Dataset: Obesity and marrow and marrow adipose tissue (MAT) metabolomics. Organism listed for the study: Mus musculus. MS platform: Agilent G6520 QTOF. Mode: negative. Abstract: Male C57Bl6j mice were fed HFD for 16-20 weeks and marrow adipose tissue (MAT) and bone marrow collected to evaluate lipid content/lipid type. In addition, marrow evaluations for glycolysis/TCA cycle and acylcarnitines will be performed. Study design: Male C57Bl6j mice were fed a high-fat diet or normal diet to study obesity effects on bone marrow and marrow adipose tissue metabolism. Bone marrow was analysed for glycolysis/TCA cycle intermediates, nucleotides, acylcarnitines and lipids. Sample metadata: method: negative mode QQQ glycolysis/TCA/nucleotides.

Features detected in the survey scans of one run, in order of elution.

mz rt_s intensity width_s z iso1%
501.267 8 8.1e2 17 - -
253.018 9 9.1e2 11 - -
325.182 14 1.0e3 9 - -
529.284 15 8.3e2 19 - -
250.038 15 8.3e2 7 - -
488.271 15 8.0e2 11 - -
257.930 24 1.0e3 18 - -
177.042 25 9.9e2 56 - -
265.149 27 9.1e2 35 - -
337.902 29 1.1e3 75 - -
263.060 29 9.0e2 15 - -
293.893 29 8.4e2 66 - -
335.904 30 1.1e3 58 - -
316.064 31 9.6e2 6 - -
273.883 32 8.4e2 11 - -
250.039 33 1.1e3 15 - -
329.095 34 1.3e3 58 - -
396.870 35 9.5e2 16 - -
331.094 35 8.0e2 10 - -
263.055 37 9.5e2 25 - -
370.872 38 1.1e3 51 - -
587.348 38 8.5e2 13 - -
529.293 38 8.4e2 18 1 54
311.171 39 1.2e3 83 - -
293.182 39 8.6e2 27 - -
285.102 40 1.2e3 41 - -
330.973 41 1.1e3 7 - -
347.090 41 1.0e3 65 - -
280.986 44 9.4e2 33 - -
209.069 45 1.0e3 22 - -
250.042 45 9.1e2 15 - -
270.902 46 1.2e3 45 - -
316.068 46 1.1e3 13 - -
330.980 50 1.2e3 5 - -
280.985 51 1.1e3 5 - -
257.927 53 1.0e3 33 - -
515.281 53 7.9e2 32 - -
325.188 55 1.2e3 27 - -
388.135 55 9.2e2 46 - -
311.910 56 1.4e3 62 - -
330.979 57 1.3e3 43 - -
259.923 57 8.8e2 15 - -
290.913 59 1.4e3 4 - -
430.978 59 8.2e2 65 - -
293.178 60 7.8e2 15 - -
331.097 61 8.1e2 17 - -
316.065 62 1.2e3 27 - -
503.273 62 8.2e2 28 - -
276.053 63 1.3e3 59 - -
444.980 63 8.0e2 51 - -
501.269 64 8.1e2 13 - -
285.100 65 1.4e3 7 - -
281.253 68 9.6e2 10 - -
265.151 69 1.1e3 27 - -
370.871 69 9.4e2 14 - -
250.038 70 1.0e3 5 - -
241.220 70 8.5e2 39 - -
289.914 71 1.5e3 6 - -
208.071 72 1.2e3 6 - -
269.250 72 8.0e2 14 - -
347.090 73 8.9e2 6 - -
290.909 74 1.4e3 28 - -
263.058 74 1.2e3 14 - -
288.072 74 8.7e2 6 - -
396.867 75 1.4e3 77 1 43
276.053 75 1.2e3 18 - -
313.912 76 1.0e3 47 - -
325.183 80 1.1e3 7 - -
276.935 81 8.0e2 9 - -
177.042 82 1.0e3 17 - -
280.986 82 9.9e2 37 - -
350.863 83 8.0e2 32 - -
285.104 84 1.4e3 19 - -
345.096 85 1.4e3 11 - -
697.338 91 1.2e3 5 - -
119.021 91 1.1e3 26 - -
209.067 91 1.1e3 54 - -
831.397 91 8.1e2 8 - -
393.283 91 7.7e2 5 - -
815.385 91 7.7e2 7 - -
417.325 92 1.8e3 6 - -
731.338 92 1.8e3 9 1 48
613.275 92 1.8e3 11 1 43
673.308 92 1.7e3 5 - -
545.238 92 1.7e3 4 - -
659.304 92 1.7e3 5 1 38
569.255 92 1.7e3 6 - -
581.277 92 1.7e3 6 - -
493.236 92 1.6e3 5 - -
689.320 92 1.3e3 6 - -
565.286 92 1.3e3 10 1 44
745.350 92 1.2e3 4 - -
693.322 92 1.2e3 6 - -
757.358 92 1.1e3 6 - -
805.372 92 1.1e3 8 1 44
171.139 92 1.1e3 83 - -
325.187 92 1.1e3 11 - -
637.316 92 9.5e2 6 - -
687.322 93 1.4e3 7 - -
655.309 93 1.4e3 8 1 60
